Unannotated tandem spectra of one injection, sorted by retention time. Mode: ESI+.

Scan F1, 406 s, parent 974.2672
409.197|999 526.223|753 377.169|734 956.453|687 359.159|546 476.181|497 401.226|452 944.450|420 277.083|416 926.448|381 927.443|340 928.455|331 725.339|325 945.458|320 538.224|317 391.240|304 391.184|301 405.163|281 957.454|266 163.147|261 508.217|249 360.164|245 939.439|236 495.192|225 938.445|214 403.241|200 422.104|200 528.213|200

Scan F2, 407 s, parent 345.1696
286.316|999 186.929|979 310.208|979 342.265|979 159.115|959 221.034|959 269.215|939 312.251|939 343.269|919 129.070|899 265.188|899 270.202|899 185.045|879 210.159|839 309.220|839 343.376|839 119.046|819 281.245|800 326.699|800 140.141|780 151.091|780 236.111|780 176.146|760 330.219|760 256.982|740 327.242|719 161.095|699 343.225|679

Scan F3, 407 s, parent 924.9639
488.104|999 486.111|694 922.011|444 452.136|308 490.104|308 414.155|253 489.107|187 424.049|161 450.137|155 422.055|149 487.113|136 923.011|134 460.033|116 451.136|113 462.026|102 416.158|98 491.106|91 417.162|87 415.162|79 418.149|72 458.033|70 492.100|67 464.130|61 453.137|57 493.102|53 426.049|51 461.037|51 373.063|46

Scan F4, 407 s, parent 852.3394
290.247|999 389.265|577 392.277|372 291.251|318 834.502|270 486.311|228 619.383|226 802.472|212 390.265|196 452.126|193 116.072|175 803.464|166 390.303|161 486.115|158 200.129|157 393.279|157 488.107|148 504.330|143 308.255|137 804.478|137 391.290|130 835.519|128 299.156|122 450.132|122 766.497|119 322.269|116 602.391|116 611.269|110

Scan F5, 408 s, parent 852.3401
290.248|999 389.268|407 486.111|251 291.252|213 390.296|205 488.105|194 834.506|171 390.268|136 200.129|134 490.108|122 392.275|112 619.384|106 620.387|106 723.500|96 292.248|93 504.322|88 326.207|83 489.110|79 468.343|79 110.060|76 488.316|76 803.482|76 276.157|74 393.281|74 452.128|71 450.345|66 199.110|63 280.262|62

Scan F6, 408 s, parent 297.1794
253.253|999 151.113|771 297.184|552 153.076|534 242.139|534 271.109|508 207.078|500 127.074|465 161.136|465 179.186|447 227.197|447 263.241|438 275.258|429 265.181|421 257.245|394 157.121|386 183.115|386 258.279|386 277.257|386 141.065|377 113.093|368 141.124|368 261.217|368 179.146|359 279.090|359 137.132|350 207.178|350 176.989|342

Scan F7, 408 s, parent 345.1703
343.224|999 191.002|389 119.092|362 309.308|355 309.214|329 315.152|322 98.974|315 163.152|315 269.137|295 271.282|288 146.104|282 289.789|275 326.314|268 185.124|262 269.058|262 171.098|248 327.191|215

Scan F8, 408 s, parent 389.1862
309.202|999 356.149|449 310.206|348 149.024|299 237.737|232 249.125|232 133.109|217 302.206|198 299.211|195 345.234|195 275.091|191 369.269|187 167.039|180 125.021|176 165.120|172 371.153|168 386.161|168 220.162|165 262.174|165 263.105|161 357.141|161 357.032|157 372.139|157 386.084|157 387.172|153 387.295|153 238.050|150 315.120|150

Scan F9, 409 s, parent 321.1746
319.226|999 319.146|418 187.117|368 187.149|347 173.127|326 175.972|326 185.219|319 211.112|319 282.237|312 307.292|312 104.064|290 136.083|290 143.055|290 160.129|290 161.130|269 319.271|269 151.147|262 217.192|262 281.936|262 282.196|205

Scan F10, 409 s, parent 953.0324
490.103|999 488.107|966 486.109|705 414.158|494 450.132|458 452.127|395 950.398|355 487.113|352 416.151|344 492.100|263 950.528|260 489.110|238 951.407|220 482.069|215 949.532|197 491.106|166 451.137|154 484.075|149 454.127|138 726.356|138 948.541|131 725.356|126 453.136|122 949.439|111 418.152|96 415.163|93 554.689|89 724.352|88

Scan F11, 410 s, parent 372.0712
370.146|999 334.169|337 336.168|260 370.110|96 337.172|90 196.045|83 227.128|77 273.094|72 338.178|70 328.092|59 292.121|58 238.066|56 274.100|52 240.051|47 107.086|46 198.040|45 332.134|44 275.096|41 95.085|40 160.089|40 162.083|40 329.244|34 370.252|34 105.071|33 256.186|33 331.163|30 137.134|29 290.128|28

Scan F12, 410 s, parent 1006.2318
924.423|999 526.224|756 476.186|565 942.437|559 925.425|524 552.202|519 508.214|508 943.436|407 394.108|379 502.163|330 409.198|319 401.226|306 356.058|300 382.058|295 172.137|287 410.209|276 377.167|270 396.120|270 359.156|254 478.177|251 494.200|251 509.219|251 393.175|243 527.233|243 202.103|240 945.444|218 325.205|216 944.429|213

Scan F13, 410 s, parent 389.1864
309.203|999 356.150|295 310.205|198 357.153|93 149.022|84 370.147|73 113.129|54 371.182|54 386.327|53 336.162|50 352.128|50 354.127|50 217.119|47 369.194|46 157.101|45 311.876|45 353.260|45 164.998|44 323.037|44 264.117|43 150.093|42 262.177|42 387.149|42 140.145|41 150.984|41 302.208|41 350.187|41 244.135|40

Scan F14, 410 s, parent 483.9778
446.102|999 448.100|625 482.078|375 450.125|233 450.095|225 447.105|120 449.104|120 482.157|101 384.658|80 451.096|77 133.112|76 452.122|74 481.261|68 232.083|66 481.404|65 135.082|58 247.195|58 269.157|57 312.192|54 349.195|54 423.158|54 445.750|54 407.661|52 453.294|51 469.709|51 482.326|51 448.177|50 414.146|48

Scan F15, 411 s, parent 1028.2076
964.420|999 965.420|574 966.421|263 548.203|149 967.421|130 946.416|80 574.191|61 889.445|59 734.306|56 947.405|54 549.208|39 650.288|37 1025.404|37 551.214|36 763.303|34 533.193|32 966.116|32 1009.489|31 794.268|31 1026.501|31 550.204|30 892.435|30 864.347|29 270.193|28 964.318|28 432.188|28 1026.427|28 993.493|27

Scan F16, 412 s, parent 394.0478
356.151|999 358.155|763 392.126|622 357.154|427 364.181|294 305.144|176 359.148|153 391.270|141 360.155|120 374.162|116 113.024|104 355.167|102 228.057|99 321.198|97 324.201|95 343.211|95 171.156|93 167.034|91 370.200|91 101.892|89 136.127|89 195.122|89 297.259|89 375.312|89 315.171|85 322.190|83 333.206|83 362.161|83

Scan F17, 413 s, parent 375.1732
373.148|999 372.148|415 309.203|280 337.173|235 310.204|136 336.166|136 339.162|130 338.179|112 335.169|111 191.102|78 109.101|77 373.267|77 228.986|72 162.109|71 364.350|71 332.135|69 162.089|68 245.150|68 288.091|68 155.085|66 235.109|66 105.072|65 134.985|65 172.134|65 315.164|65 319.076|65 353.200|65 357.240|65

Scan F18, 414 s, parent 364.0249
324.103|999 362.307|913 194.050|663 362.198|579 198.061|506 160.089|356 271.097|343 196.063|328 269.083|308 134.975|295 326.225|272 322.187|270 305.163|262 322.088|247 222.081|231 288.129|226 103.014|216 236.060|214 108.962|208 220.199|206 307.141|206 238.214|203 303.163|203 203.181|201 284.218|196 315.161|188 107.086|186 316.164|180

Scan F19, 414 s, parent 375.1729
373.138|999 372.120|534 299.199|465 338.182|403 373.212|391 173.062|354 135.114|348 338.132|341 119.016|323 340.371|323 133.103|316 159.131|316 310.202|316 122.095|304 151.116|304 285.016|304 147.111|292 137.975|279 46.070|273 117.029|273 231.017|273 273.151|267 168.997|261 300.221|261 105.066|254 106.072|254 139.080|254 331.125|254

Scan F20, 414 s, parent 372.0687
370.138|999 334.163|384 228.132|330 336.162|256 328.105|243 369.265|218 335.176|213 160.090|200 162.087|195 369.119|184 227.130|182 338.173|177 310.216|174 108.965|151 228.159|146 99.000|141 206.240|141 300.145|141 219.039|136 205.135|133 273.105|133 171.094|131 110.964|120 133.084|120 265.250|120 275.107|120 350.684|120 315.160|118

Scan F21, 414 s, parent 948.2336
945.443|999 486.065|919 944.433|536 946.451|493 747.339|481 926.418|475 926.507|439 482.075|432 134.108|378 170.108|378 345.194|378 130.098|347 135.015|347 461.182|341 487.078|341 848.342|335 158.106|317 449.126|317 540.932|317 478.096|311 159.111|292 164.102|292 239.041|292 378.122|292 733.314|292 220.112|286 410.224|286 435.020|286

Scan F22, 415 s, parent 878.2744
482.079|999 480.043|690 484.075|328 478.048|281 483.081|239 860.438|165 861.450|164 862.443|154 874.497|138 446.101|134 876.484|132 386.083|126 875.491|122 422.058|118 448.097|115 481.043|110 485.067|107 479.194|105 424.059|102 479.057|102 473.257|99 481.299|99 494.296|97 388.080|94 875.350|92 296.258|91 863.435|91 405.194|87

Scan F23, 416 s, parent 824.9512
386.081|999 424.055|997 388.078|980 422.057|833 426.052|511 425.059|291 390.077|274 387.084|205 389.081|194 423.059|139 427.056|113 428.051|96 420.040|79 391.078|71 421.046|21

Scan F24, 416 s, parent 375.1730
255.098|999 147.119|982 205.110|930 337.176|896 295.293|861 314.366|861 160.099|844 255.225|827 115.059|809 316.161|792 319.161|792 327.250|775 262.119|758 341.132|758 273.092|741 373.285|689 373.131|672 149.097|654 165.162|654 175.076|654 291.160|654 340.180|654 331.291|637 333.141|620 355.219|620 175.147|603 317.290|603 373.229|585

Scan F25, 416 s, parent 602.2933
584.407|999 586.407|415 585.406|352 587.413|152 552.381|128 264.268|109 202.103|97 147.085|90 226.252|89 338.302|76 291.296|65 339.310|63 125.048|62 352.313|62 402.331|58 145.099|54 135.121|53 344.326|53 425.351|53 107.085|52 467.212|52 599.300|52 169.079|50 401.652|50 462.328|50 113.062|49 400.083|49 589.732|49

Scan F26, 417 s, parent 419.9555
386.083|999 387.085|244 388.080|215 345.239|74 418.220|44 224.018|37 241.209|35 401.059|35 382.049|34 384.066|34 385.991|34 305.235|33 390.084|33 175.118|31 218.130|31 220.068|30 322.169|30 337.236|30 320.261|29 254.063|28 340.096|28 385.393|28 417.252|28 98.032|27 293.194|27 343.222|27 360.252|27 400.083|27

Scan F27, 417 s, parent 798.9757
398.060|999 400.066|883 402.070|785 364.096|377 194.048|292 404.075|248 322.090|234 399.061|228 324.084|211 366.098|194 403.073|177 401.068|170 356.051|163 160.993|158 238.058|132 196.046|130 195.052|113 358.047|110 343.219|104 197.129|100 232.021|97 365.104|96 175.007|86 345.237|85 272.031|83 134.973|80 125.016|76 796.538|76

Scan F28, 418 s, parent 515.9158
480.045|999 478.048|914 482.042|371 481.049|228 514.021|178 479.050|131 484.073|108 484.042|60 483.043|49 242.171|27 411.783|21

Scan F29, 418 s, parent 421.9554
420.042|999 388.081|769 386.082|735 387.083|173 386.276|161 389.083|142 345.237|135 390.075|131 353.126|109 346.247|101 323.225|95 352.119|95 121.066|84 388.027|80 230.199|77 165.049|75 181.163|75 282.201|75 340.159|74 420.271|74 419.752|71 337.211|70 383.150|70 407.333|70 419.210|70 419.699|67 286.230|65 419.246|65

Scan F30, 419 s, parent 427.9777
426.070|999 390.091|503 388.088|182 391.095|173 425.066|155 392.096|144 394.096|134 311.297|121 352.128|120 389.089|110 335.113|93 381.664|91 398.139|85 354.129|83 398.052|83 361.138|82 267.072|80 173.141|78 239.100|78 345.239|77 426.255|75 277.259|74 180.077|72 324.215|72 412.360|72 291.177|70 356.125|70 415.056|70

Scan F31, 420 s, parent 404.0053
402.092|999 196.046|488 194.050|445 368.111|233 236.062|160 238.057|142 366.104|133 326.098|103 362.077|99 360.041|90 360.081|86 195.053|84 198.038|72 177.006|64 311.069|62 324.092|61 197.050|59 362.046|58 105.069|50 370.118|50 153.045|49 364.088|49 363.084|48 367.108|46 154.017|46 168.034|45 239.059|43 155.065|42

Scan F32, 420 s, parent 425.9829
424.071|999 388.094|680 352.118|459 390.094|444 392.098|265 295.191|236 353.131|182 345.239|169 354.114|161 379.664|151 147.066|137 394.107|135 424.314|135 383.146|132 185.092|122 346.248|119 363.337|119 193.088|117 243.924|117 310.258|117 166.079|114 330.130|114 373.228|114 105.066|112 201.165|112 125.133|109 351.132|109 423.417|109

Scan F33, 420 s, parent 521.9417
484.075|999 486.073|522 520.054|510 482.043|362 520.019|247 485.080|234 483.045|231 481.045|163 345.278|110 485.044|98 488.069|92 487.076|89 519.065|83 519.028|63 446.090|57 448.096|56 211.142|50 447.101|48 439.717|44 297.078|44 254.060|43 489.091|42 379.695|41 196.080|40 416.663|40 216.121|38 463.709|38 247.098|36

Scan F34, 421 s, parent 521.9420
484.077|999 486.070|625 520.052|609 485.078|310 483.046|267 345.276|210 482.046|209 483.086|165 488.080|117 448.096|101 481.051|98 447.096|92 450.103|83 377.305|82 446.100|75 411.128|74 519.059|65 487.085|62 519.018|62 299.074|58 449.105|58 456.108|58 434.665|55 455.908|54 487.045|54 480.050|53 503.703|53 314.278|51

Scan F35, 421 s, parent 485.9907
484.095|999 448.119|630 450.115|336 451.125|289 452.108|119 450.198|114 252.135|104 135.082|103 351.121|101 244.120|95 319.129|95 374.906|89 156.897|86 467.264|86 329.226|82 166.091|80 455.326|80 468.042|80 335.069|78 437.183|78 176.104|76 179.112|76 201.125|76 426.785|76 428.180|76 180.032|75 187.006|75 246.167|75

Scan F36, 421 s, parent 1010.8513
480.043|999 516.022|881 514.022|589 518.044|583 518.024|554 478.045|553 482.041|518 520.051|518 522.048|300 515.020|251 446.108|228 486.073|213 484.074|206 517.023|191 479.048|163 484.033|147 483.079|144 485.085|127 519.020|122 447.102|112 481.046|111 488.090|111 521.045|104 1008.424|101 524.049|98 1008.511|96 487.101|92 515.857|92

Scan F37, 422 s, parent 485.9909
484.093|999 450.119|617 448.116|384 452.108|306 451.113|272 449.119|151 410.169|124 448.204|124 401.210|119 484.338|117 447.685|114 483.320|112 449.696|109 285.177|107 338.191|107 161.131|104 343.131|104 365.145|104 162.170|102 355.268|102 442.287|102 185.046|100 431.237|97 135.115|95 142.079|95 154.929|95 257.117|95 445.367|92

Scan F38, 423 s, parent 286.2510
284.330|999 111.113|401 284.302|395 219.213|333 211.145|294 268.263|277 116.069|265 177.162|254 186.125|248 248.266|248 163.145|232 182.078|232 164.927|226 144.100|220 205.098|220 220.928|220 205.130|198 231.187|198

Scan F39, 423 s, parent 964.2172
962.402|999 864.321|177 945.383|174 457.302|153 961.532|145 960.439|141 944.405|127 961.453|127 942.455|112 943.472|112 902.426|104 338.194|103 574.189|95 502.066|91 961.493|89 950.518|86 876.299|85 527.387|83 654.235|82 863.309|82 947.377|82 169.103|80 493.240|80 556.206|80 418.151|79 934.453|79 936.452|79 926.415|77

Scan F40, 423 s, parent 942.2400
922.417|999 923.407|970 123.080|723 940.417|675 251.126|635 484.099|512 151.076|448 223.131|394 553.239|389 434.284|379 482.152|350 296.033|325 926.460|325 457.252|320 410.185|315 521.197|315 904.399|310 377.176|305 508.201|305 881.438|300 697.312|295 198.013|290 924.417|290 249.004|286 504.195|286 554.271|271 905.393|271 400.179|266

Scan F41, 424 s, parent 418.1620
382.152|999 402.080|722 157.047|553 319.919|508 384.101|508 400.672|500 410.923|500 391.161|491

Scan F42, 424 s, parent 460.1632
428.054|999 426.067|760 160.088|718 430.042|706 389.267|658 430.086|634 371.054|508 202.097|496 139.028|413 234.045|401 189.162|383 238.073|383 431.076|365 443.374|365 438.199|359 151.976|329 305.037|329 373.032|323 178.008|317 235.149|317 260.209|305 141.049|299 153.087|299 173.059|299 197.076|299 439.725|299 103.054|293 153.070|293

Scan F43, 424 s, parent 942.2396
922.408|999 924.422|893 923.409|879 940.418|688 123.082|509 151.076|439 925.432|432 536.223|384 906.401|366 926.481|355 297.133|333 281.141|326 508.204|307 480.053|304 251.131|300 476.176|289 503.188|289 553.232|286 172.025|275 243.113|271 874.387|267 359.163|242 661.325|242 353.132|234 615.335|234 522.200|231 370.190|223 510.205|220

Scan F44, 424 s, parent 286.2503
284.290|999 284.328|945 260.100|742 258.785|661 268.306|661 135.112|621 227.183|621 181.158|581 213.168|567 111.128|554 228.105|554 265.250|540 132.079|513 144.100|500 109.100|472 239.056|472

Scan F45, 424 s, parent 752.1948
734.337|999 735.336|766 736.332|424 737.337|397 418.241|331 386.149|246 389.262|240 519.219|194 322.185|185 501.174|180 419.252|178 719.325|173 420.247|157 750.501|153 739.347|144 156.101|139 541.377|137 688.318|137 201.131|135 454.253|125 201.052|123 299.153|123 304.184|123 324.205|123 212.091|121 336.107|121 344.201|121 119.084|119

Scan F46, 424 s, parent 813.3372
418.248|999 420.245|317 419.251|263 421.247|73

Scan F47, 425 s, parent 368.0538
261.263|999 366.109|737 350.268|727 366.260|636 356.699|585 172.119|575 247.161|575 291.171|545 319.226|525 159.099|515 131.090|505 198.050|505 120.052|484 127.030|484 129.057|484 133.089|484 243.899|484 326.096|484 223.167|474 286.140|474 315.217|474 197.160|464 131.049|454 232.952|444 268.097|444 129.034|434 333.156|434 290.140|424

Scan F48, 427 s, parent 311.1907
309.206|999 288.711|504 131.967|486 293.185|486 275.142|469 269.181|460 289.702|433 286.194|424 288.072|416 95.084|407 135.041|407 251.128|407 235.205|398 309.124|398 289.201|389 219.089|354 220.213|354 234.028|345 263.119|345 245.054|327 306.938|327 297.185|318

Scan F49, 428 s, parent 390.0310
311.256|999 149.022|211 312.258|207 343.200|192 331.197|149 388.179|143 388.094|141 352.114|130 150.132|115 162.003|104 209.114|104 310.211|102 332.698|100 351.253|100 331.697|98 268.148|96 272.110|96 345.265|88 145.967|83 249.101|83 253.122|79 327.220|79 142.985|77 299.167|77 326.265|77 333.109|77 115.952|75 270.187|75

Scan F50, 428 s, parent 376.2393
376.243|999 311.255|996 374.129|336 374.272|300 373.220|257 165.134|232 81.006|224 270.786|192 359.239|185 291.205|177 292.803|177 123.115|174 91.056|170 125.097|170 358.295|170 360.226|170 353.714|166 119.086|163 151.109|159 333.229|159 149.163|156 173.096|148 215.081|148 307.248|148 357.222|148 139.144|145 340.269|145 272.196|141

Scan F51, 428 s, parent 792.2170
774.369|999 775.376|374 777.368|317 428.108|300 776.369|294 390.113|266 188.105|194 390.212|190 385.228|168 392.113|151 420.270|138 116.067|137 394.123|135 364.225|130 356.149|127 147.081|123 343.135|123 430.095|117 370.156|110 308.117|104 339.195|104 390.259|103 282.150|99 340.157|98 220.943|96 227.111|96 232.129|93 612.330|93

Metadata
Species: Cyanobacteria
MS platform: maXis
Study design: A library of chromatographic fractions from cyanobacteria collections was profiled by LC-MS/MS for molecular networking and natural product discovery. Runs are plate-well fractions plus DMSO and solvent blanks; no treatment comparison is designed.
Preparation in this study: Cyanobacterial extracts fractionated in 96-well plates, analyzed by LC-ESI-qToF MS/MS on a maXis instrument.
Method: LC-ESI-qToF MS/MS, maXis
Data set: Cyanobacteria
